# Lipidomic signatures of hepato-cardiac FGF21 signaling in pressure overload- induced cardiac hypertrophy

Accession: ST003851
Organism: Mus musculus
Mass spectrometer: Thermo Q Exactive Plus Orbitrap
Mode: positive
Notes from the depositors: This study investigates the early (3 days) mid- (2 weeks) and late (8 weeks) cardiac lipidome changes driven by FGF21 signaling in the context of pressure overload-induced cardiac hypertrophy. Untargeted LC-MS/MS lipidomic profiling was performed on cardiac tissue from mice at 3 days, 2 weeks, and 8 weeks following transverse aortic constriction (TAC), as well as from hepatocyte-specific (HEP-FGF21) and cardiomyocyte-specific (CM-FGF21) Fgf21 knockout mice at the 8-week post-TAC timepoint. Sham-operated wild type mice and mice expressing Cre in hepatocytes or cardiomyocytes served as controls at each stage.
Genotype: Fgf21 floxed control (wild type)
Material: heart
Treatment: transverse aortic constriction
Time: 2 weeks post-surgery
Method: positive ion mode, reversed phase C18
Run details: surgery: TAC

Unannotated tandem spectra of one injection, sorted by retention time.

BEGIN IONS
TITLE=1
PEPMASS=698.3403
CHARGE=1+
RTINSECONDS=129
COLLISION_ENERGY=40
68.5735 100
75.7736 25
96.5873 38
99.0266 66
116.8883 27
119.2600 24
265.5515 23
END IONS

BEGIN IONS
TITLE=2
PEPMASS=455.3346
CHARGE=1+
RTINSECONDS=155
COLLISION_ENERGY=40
54.9271 3
96.8600 3
130.8743 3
146.0033 3
455.3326 100
END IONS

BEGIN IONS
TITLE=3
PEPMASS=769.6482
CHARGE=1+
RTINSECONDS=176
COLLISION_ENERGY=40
123.0079 91
344.7192 100
396.1295 96
529.0026 97
END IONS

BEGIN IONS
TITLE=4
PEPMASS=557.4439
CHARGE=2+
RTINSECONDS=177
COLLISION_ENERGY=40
81.0103 1
81.0706 2
83.0862 1
84.0155 2
85.1015 2
95.0861 4
97.1019 1
98.9753 1
109.1013 2
112.0283 20
112.5297 1
112.9912 1
121.0331 1
131.0015 11
149.0121 14
167.0224 2
223.0484 11
245.1579 6
323.2242 10
341.2357 24
341.3015 1
342.2383 2
359.2471 7
378.2883 100
378.7898 19
378.8356 1
398.8023 2
415.2719 4
END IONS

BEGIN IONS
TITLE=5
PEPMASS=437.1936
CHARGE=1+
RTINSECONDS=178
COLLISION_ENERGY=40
65.0320 4
65.9672 3
69.0707 6
89.0602 6
363.8494 4
372.3943 4
407.7660 4
437.1918 100
END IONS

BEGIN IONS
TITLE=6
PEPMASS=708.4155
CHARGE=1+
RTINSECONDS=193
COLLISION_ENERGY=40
88.1126 100
END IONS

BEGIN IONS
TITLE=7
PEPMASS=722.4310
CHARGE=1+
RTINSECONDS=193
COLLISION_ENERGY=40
60.0816 7
85.1017 5
102.1281 100
END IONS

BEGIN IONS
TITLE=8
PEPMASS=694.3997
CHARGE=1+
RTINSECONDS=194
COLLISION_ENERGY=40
57.0707 4
72.0816 1
74.0972 100
621.3122 2
END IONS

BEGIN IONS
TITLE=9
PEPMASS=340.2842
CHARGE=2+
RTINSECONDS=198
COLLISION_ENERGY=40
57.0708 9
58.0660 74
62.0608 4
63.3438 1
67.0549 4
68.9409 1
68.9449 2
69.0707 2
71.0862 4
79.0549 1
81.0705 27
83.0861 2
84.0814 14
85.1017 2
88.1123 1
95.0861 6
97.1014 1
102.0916 20
109.1015 1
119.0854 1
123.1168 31
124.1201 2
140.1435 9
212.1638 7
227.4887 1
258.1693 28
259.1728 2
283.2625 37
284.2665 3
340.2841 100
380.2777 3
397.3045 7
489.1869 1
540.4236 3
643.1837 1
645.7056 1
END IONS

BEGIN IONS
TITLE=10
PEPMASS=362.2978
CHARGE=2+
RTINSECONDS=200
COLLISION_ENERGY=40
55.0550 1
57.0708 5
58.0660 6
60.0817 1
62.0609 11
67.0550 5
69.0706 2
71.0862 3
79.0549 2
81.0705 27
84.0813 16
85.0651 1
85.1017 2
88.1127 1
91.0545 2
92.0582 2
95.0859 7
102.0917 100
102.1279 1
103.0952 2
119.0855 3
120.0890 3
123.1169 33
124.1206 1
128.1068 5
234.1772 3
283.2625 34
284.2659 3
302.1957 15
303.1989 1
340.3201 27
341.3242 3
362.2969 97
441.3286 3
540.4255 6
541.4260 1
END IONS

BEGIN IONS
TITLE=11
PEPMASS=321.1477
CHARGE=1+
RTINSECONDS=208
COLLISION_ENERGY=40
64.9491 39
78.0142 44
82.9065 39
171.1378 100
223.8639 42
228.2437 48
278.0121 44
END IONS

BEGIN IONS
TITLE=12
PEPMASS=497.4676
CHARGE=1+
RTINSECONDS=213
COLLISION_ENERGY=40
68.7084 2
88.1126 100
96.5878 1
END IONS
